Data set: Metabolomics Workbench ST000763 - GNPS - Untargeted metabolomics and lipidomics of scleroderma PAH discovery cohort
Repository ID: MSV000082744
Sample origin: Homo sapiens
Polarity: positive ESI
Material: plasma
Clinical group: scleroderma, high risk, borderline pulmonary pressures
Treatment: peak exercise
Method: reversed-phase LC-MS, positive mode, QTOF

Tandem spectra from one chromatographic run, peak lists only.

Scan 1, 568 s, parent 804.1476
184.0788:4 207.0325:2 413.2671:3 499.6659:7 499.6825:26 500.6855:32 501.6892:19 502.6798:2 505.5151:2 518.4304:2 521.5120:5 523.5341:11 539.5022:2 571.4724:3 602.5242:5 611.8767:22 612.8887:11 613.8853:2 621.4937:2 621.5148:2 621.8369:1 804.1458:100

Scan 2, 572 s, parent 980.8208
88.1126:3 281.0515:4 291.2326:8 341.0179:2 355.0687:3 429.0897:5 503.1097:3 655.4938:10 895.6816:2 963.7279:100

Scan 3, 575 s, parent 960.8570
88.1137:2 339.2905:3 615.4983:12 625.5151:10 647.5005:8 649.5165:100 661.4841:3 943.7314:27

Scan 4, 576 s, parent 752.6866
88.1134:6 361.2715:2 392.2846:1 453.3912:11 465.3822:1 467.4089:5 479.4094:11 481.4261:6 493.4212:8 495.4338:2 507.4392:5 509.4460:2 521.4601:1 535.4705:9 537.4916:1 549.4899:1 563.4882:1 563.5078:3 577.5186:8 591.5347:1 735.6373:2 752.6765:100

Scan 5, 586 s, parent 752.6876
88.0779:3 88.1125:20 361.2744:2 365.3179:1 369.3636:1 392.2916:2 551.5051:1 611.5042:1 611.5522:1 692.4896:1 752.6854:100

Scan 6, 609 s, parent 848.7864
313.2733:3 314.2780:3 547.4727:7 548.4731:22 549.4802:39 550.4884:47 551.4922:57 552.5040:25 553.5071:23 573.4820:21 574.4880:73 575.4924:100 576.5037:43 577.5072:55 578.5184:9 579.5223:11 602.5179:11 603.5196:21 604.5331:6 605.5338:7 813.7239:8 831.7297:28

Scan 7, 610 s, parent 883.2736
451.3814:7 525.4644:11 573.4856:51 575.5002:64 577.5195:29 578.8053:25 579.8244:17 580.8240:19 580.8405:9 581.8329:14 599.4998:76 600.4938:14 600.5253:9 601.5175:48 603.5482:8 610.8625:15 611.8755:11 612.8845:11 627.5219:15 855.7382:65 872.7717:28 883.2784:100

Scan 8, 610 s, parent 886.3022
262.2460:4 264.2708:12 265.2670:5 552.5009:5 563.4977:8 564.5009:11 581.8322:70 582.8324:6 585.5779:8 587.5959:17 602.4924:4 602.5262:4 612.4784:4 612.5062:6 613.8872:29 614.9025:5 626.5161:7 867.8348:93 868.8132:14 868.8540:8 869.7273:7 886.2936:100

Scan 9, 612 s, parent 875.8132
262.2251:3 263.2310:3 339.2854:3 429.3724:4 573.4909:4 574.4918:20 575.4962:53 576.5039:84 577.5100:100 578.5150:92 579.5256:37 580.5283:29 599.5032:7 600.5063:37 601.5110:85 602.5146:85 603.5253:16 604.5305:15 840.7451:10 857.7542:3 858.7538:89 872.9791:4

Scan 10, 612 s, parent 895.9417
116.1425:24 549.4736:24 550.4919:92 551.5033:100 575.4868:27 576.5080:61 577.5125:27 579.5281:30 597.4714:25 600.5135:23 622.4718:46 623.4991:45 624.5099:47 808.5964:35 830.6641:55 860.7206:58 877.6982:37 877.7277:92 877.7510:25 878.6761:55 878.7412:87 892.9035:25

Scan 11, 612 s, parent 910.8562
262.2522:7 281.2269:4 287.2377:4 299.2369:9 313.2710:8 339.2898:11 563.5037:15 575.5048:4 577.5182:100 589.5181:56 591.5291:16 601.5162:6 611.5032:56 612.6045:14 613.5175:11 623.5014:10 625.5173:13 637.5172:58 651.5321:7 875.7480:4 892.8452:70 893.7571:64

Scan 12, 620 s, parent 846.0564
184.0757:15 547.5198:30 548.4944:17 548.5242:7 549.4980:12 566.5699:7 575.5027:26 577.5189:4 588.6086:30 589.6003:7 758.5415:30 758.5780:50 759.5795:25 828.8138:100

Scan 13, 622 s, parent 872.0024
163.1514:11 184.0737:38 236.2459:20 572.4692:61 572.5841:10 574.4752:20 575.5007:41 576.5016:10 587.5927:41 588.5999:21 598.4908:63 598.5910:68 600.4952:63 600.6249:21 601.5384:21 614.6053:32 854.8231:100

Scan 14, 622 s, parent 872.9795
263.2361:2 573.4858:23 575.5013:100 577.5157:12 599.5020:56 601.5159:17 837.7272:3 855.7452:26 869.9586:2

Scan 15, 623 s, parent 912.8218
262.2542:4 264.2686:11 577.5184:6 589.5167:3 591.5331:18 599.5023:4 601.5172:6 603.5290:7 607.8504:8 608.8602:16 609.8637:16 610.8690:13 611.8791:8 612.6066:7 612.8797:6 613.5164:11 614.6219:13 615.5323:6 625.5172:7 639.5309:6 894.8602:100 895.7741:12

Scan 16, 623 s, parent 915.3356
609.8656:6 610.8716:54 611.8782:55 612.8845:38 613.8905:15 614.8918:2 915.3309:100

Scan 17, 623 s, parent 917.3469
611.8782:16 612.8825:96 613.8898:69 614.8931:10 917.3406:100

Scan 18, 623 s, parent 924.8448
201.1629:4 203.1789:6 265.2527:2 267.2096:4 269.2265:6 285.2203:6 287.2371:9 295.2411:3 313.2532:10 337.2733:4 339.2883:8 341.3050:9 577.5172:100 603.5333:81 605.5485:57 623.5013:41 625.5181:44 627.5331:26 651.5325:27 889.7609:4 907.7714:48 921.8303:3

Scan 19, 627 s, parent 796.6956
88.1114:1 100.1131:26 184.0744:11 367.2105:1 368.1936:2 368.2112:2 407.3044:1 495.4304:1 495.4398:2 497.4698:2 523.4740:26 551.5033:12 695.5771:6 695.6114:2 719.5590:1 763.5150:2 796.7006:100

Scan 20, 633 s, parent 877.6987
239.2373:2 265.2532:5 266.2570:2 339.2900:2 575.5029:11 576.5063:20 577.5165:85 578.5199:100 579.5327:10 580.5346:17 603.5323:66 604.5361:83 606.5501:4 860.7762:15 874.9995:4

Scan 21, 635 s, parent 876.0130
575.5026:46 576.5069:94 577.5183:50 578.5211:85 601.5198:43 602.5228:100 603.5345:11 604.5379:10 840.7448:3 858.7650:19

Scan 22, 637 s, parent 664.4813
175.1512:8 367.3511:9 369.3340:13 369.3523:100 495.2774:3 552.3412:11 608.4008:4

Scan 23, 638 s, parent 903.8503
263.2363:2 265.2532:2 339.2888:2 575.5031:2 576.5067:4 577.5178:4 578.5223:6 580.5351:3 601.5187:36 602.5220:65 603.5341:61 604.5368:100 605.5508:30 606.5533:57 629.5479:6 630.5529:13 868.7849:3 885.8854:3 886.7937:21 900.9294:3

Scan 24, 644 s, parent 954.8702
203.1786:6 269.2268:6 287.2380:10 315.2695:5 341.3043:8 367.3192:7 579.5291:7 597.4848:5 599.4980:5 605.5487:40 607.5646:13 625.5159:10 627.5311:26 631.5626:22 633.5790:100 653.5464:79 655.5627:43 657.5773:15 659.5963:6 681.5725:13 919.8092:5 937.8172:74

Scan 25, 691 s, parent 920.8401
367.3378:2 369.3512:13 517.4620:1 535.4708:3 575.5013:3 621.6138:3 623.5760:57 647.5770:24 903.8129:3 920.8434:100

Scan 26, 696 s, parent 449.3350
59.0630:42 84.0862:1 88.1138:3 102.1289:2 284.9094:1 310.9893:1 326.9556:2 350.2206:1 350.3369:6 365.1819:1 366.1753:3 366.2042:2 366.2331:1 388.9502:1 388.9991:1 389.0842:1 389.1014:2 405.2272:2 407.1924:3 414.2813:1 432.2257:2 449.3380:100

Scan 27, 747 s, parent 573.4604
59.0633:21 183.1473:1 453.1949:1 513.1691:1 513.1866:2 573.4648:100

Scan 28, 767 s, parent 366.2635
88.1130:57 201.0459:10 223.1080:6 265.1285:2 279.0932:100 282.1809:3 324.1877:3 331.2502:3 366.2582:21

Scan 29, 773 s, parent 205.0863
63.9315:10 78.9536:12 84.9954:6 110.9501:5 118.0878:6 119.9789:11 122.9424:28 124.0821:7 127.9557:46 128.9571:50 145.0506:6 145.9624:6 146.9121:8 149.0236:11 163.9678:100 164.0350:9 169.9665:98 170.0869:5 170.9676:86 186.9933:61 187.9924:64 188.0895:5

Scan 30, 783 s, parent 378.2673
88.1130:7 100.1135:26 105.0283:2 201.0456:10 231.0232:2 256.9656:14 257.9205:4 257.9668:16 279.0930:100 284.9744:3 295.1774:7 297.0071:5 317.9011:2 318.0275:3 343.0866:3 343.2307:2 361.1009:6 361.3124:2 378.2626:46

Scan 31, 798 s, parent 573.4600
59.0634:23 88.1121:2 253.9840:3 261.1089:3 321.0289:4 355.2835:2 437.2153:7 453.1813:3 455.2284:5 469.8495:2 472.2205:2 487.2284:2 490.1895:7 490.3238:2 513.1865:6 513.2903:3 513.3055:3 522.3057:6 538.3124:5 556.2739:2 571.6751:2 573.4630:100

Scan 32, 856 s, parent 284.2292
84.0820:5 88.1131:100 100.1130:4 114.9609:6 127.0855:6 179.9934:5 181.0142:4 183.1104:4 197.1308:12 199.1798:12 199.9652:4 200.1399:4 201.1575:4 224.1351:5 225.1222:11 239.1480:12 242.1504:8 249.1808:6 266.1865:4 267.1493:13 267.1975:5 284.2315:70

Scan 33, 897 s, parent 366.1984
88.1130:44 201.0451:10 223.1088:4 263.0185:2 265.1304:2 279.0940:100 282.1835:2 324.1970:2 331.2554:2 366.1992:33

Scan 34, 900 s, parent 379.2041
100.1140:12 127.0854:15 201.0413:11 214.9534:91 236.1398:22 253.0585:14 256.9962:18 258.9625:53 258.9942:11 259.9350:11 279.0917:36 280.0962:83 282.8750:30 296.1641:43 300.8839:100 318.8972:23 318.9192:12 318.9394:26 318.9749:12 319.0082:14 337.1846:13 337.2217:16

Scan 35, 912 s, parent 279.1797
54.9884:2 88.1131:14 98.9761:100 121.0287:4 149.0232:87 158.0121:5 158.9962:53 159.0328:69 173.0517:5 201.0460:49 205.0850:10 218.9377:2 219.0177:3 219.0543:23 219.0899:19

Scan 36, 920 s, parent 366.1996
88.1130:50 201.0459:12 223.1085:6 263.0203:2 279.0931:100 282.1790:3 366.2010:35

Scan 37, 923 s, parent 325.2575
84.0839:6 88.1135:100 127.0874:7 139.0134:4 181.0619:7 196.1088:7 196.1430:7 198.1225:5 208.1722:5 222.9757:5 223.1064:16 224.1008:8 224.1742:6 238.1583:19 242.1834:12 243.0224:4 264.9886:12 265.9650:5 283.1643:5 283.1776:8 308.1657:4 325.2619:74

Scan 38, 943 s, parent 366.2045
88.1133:48 201.0459:11 223.1080:5 279.0936:100 282.1819:3 324.1947:2 331.2549:3 366.2017:36

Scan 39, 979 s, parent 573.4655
59.0632:22 261.1125:1 453.1884:1 513.1898:3 513.2291:1 556.4165:1 573.4644:100

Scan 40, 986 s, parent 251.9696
102.1279:10 109.0406:19 126.0679:17 149.0234:13 150.0240:20 151.0517:8 151.0861:19 168.0771:14 168.1123:28 169.0986:16 169.9652:9 179.1069:7 191.9273:11 196.0610:5 210.0857:6 210.1227:17 210.1585:36 210.9941:11 217.1095:6 224.1386:7 235.1669:100 251.9658:30

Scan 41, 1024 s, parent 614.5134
83.0872:1 100.1131:21 252.9829:2 266.9972:2 281.0145:6 295.0320:3 297.0114:1 309.0472:2 309.0768:1 429.2246:1 489.0528:1 521.2579:1 549.3257:2 551.3054:1 563.3394:8 579.3725:9 579.5353:2 597.3826:3 597.4524:2 614.5154:100

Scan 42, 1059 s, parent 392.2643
57.0729:2 71.0873:3 113.1330:2 149.0231:100 150.0265:50 167.0338:12 168.0372:6 262.1526:2 271.9399:3 279.1588:4 280.1626:7 296.9147:3 314.9254:3 331.9539:3

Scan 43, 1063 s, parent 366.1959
88.1132:38 201.0472:12 223.1063:4 263.0147:3 279.0937:100 282.1790:2 366.1991:34

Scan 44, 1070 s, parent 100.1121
53.0423:5 55.0582:100 83.0882:76 100.1146:63

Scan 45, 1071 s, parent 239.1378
77.0456:8 84.0806:27 88.1143:10 89.1192:10 105.0357:28 110.0253:30 113.0444:26 114.0341:9 127.0515:68 127.0853:16 128.0400:12 138.0295:13 152.0681:14 154.0847:18 155.0480:57 155.0925:15 163.0746:60 169.0964:8 170.0831:33 180.8927:9 197.0958:100 197.1429:24

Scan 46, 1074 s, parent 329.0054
59.0684:3 80.9731:8 88.1136:2 98.9848:93 100.1114:2 101.1160:2 128.9530:6 139.0134:4 142.9363:2 153.0637:2 162.9299:5 164.9208:5 165.0436:2 174.9921:44 176.9884:25 183.0708:3 251.0032:23 252.9968:44 266.8792:3 270.1498:6 312.1478:9 329.0044:100

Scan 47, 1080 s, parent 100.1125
53.0423:2 55.0577:100 83.0880:71 100.1146:58

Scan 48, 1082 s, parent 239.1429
59.0546:3 84.0481:3 84.0828:6 105.0317:4 110.0226:6 113.0481:3 127.0514:11 138.0322:3 152.0700:6 152.9131:3 154.0909:2 155.0475:8 156.0889:2 163.0738:16 169.0972:5 170.0811:12 197.0933:20 197.1305:2 197.1440:3 197.1619:3 222.1138:3 239.1426:100

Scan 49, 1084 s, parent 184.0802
58.0739:2 82.9996:100 84.0830:12 100.0560:2 100.1142:5 101.0094:38 101.1079:14 101.9503:7 111.0026:4 124.0242:77 125.1102:5 127.0835:5 142.0318:4 142.0611:4 142.1053:3 142.9719:2 143.0205:12 143.0549:39 166.1333:3 184.0802:27

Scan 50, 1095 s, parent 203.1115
82.9993:100 83.9983:4 101.0085:68 101.9503:4 101.9699:3 102.0927:5 111.0005:4 124.0198:3 125.0202:7 128.9535:6 142.9919:3 143.0200:22 143.0542:83 159.0873:3 161.0792:4 161.0965:2 161.9709:8 162.0043:10 162.0338:5 173.1041:4 185.0928:3 203.1110:40

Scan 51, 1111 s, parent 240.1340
84.0820:3 85.0411:30 98.9764:6 110.0245:2 114.0307:2 127.0480:2 127.0867:62 128.0547:3 138.9680:3 149.0234:3 155.1213:2 156.0771:3 158.0113:6 180.9787:16 181.0998:2 195.1214:8 198.0836:5 198.0981:2 198.1245:5 198.1571:3 223.1167:4 240.1345:100
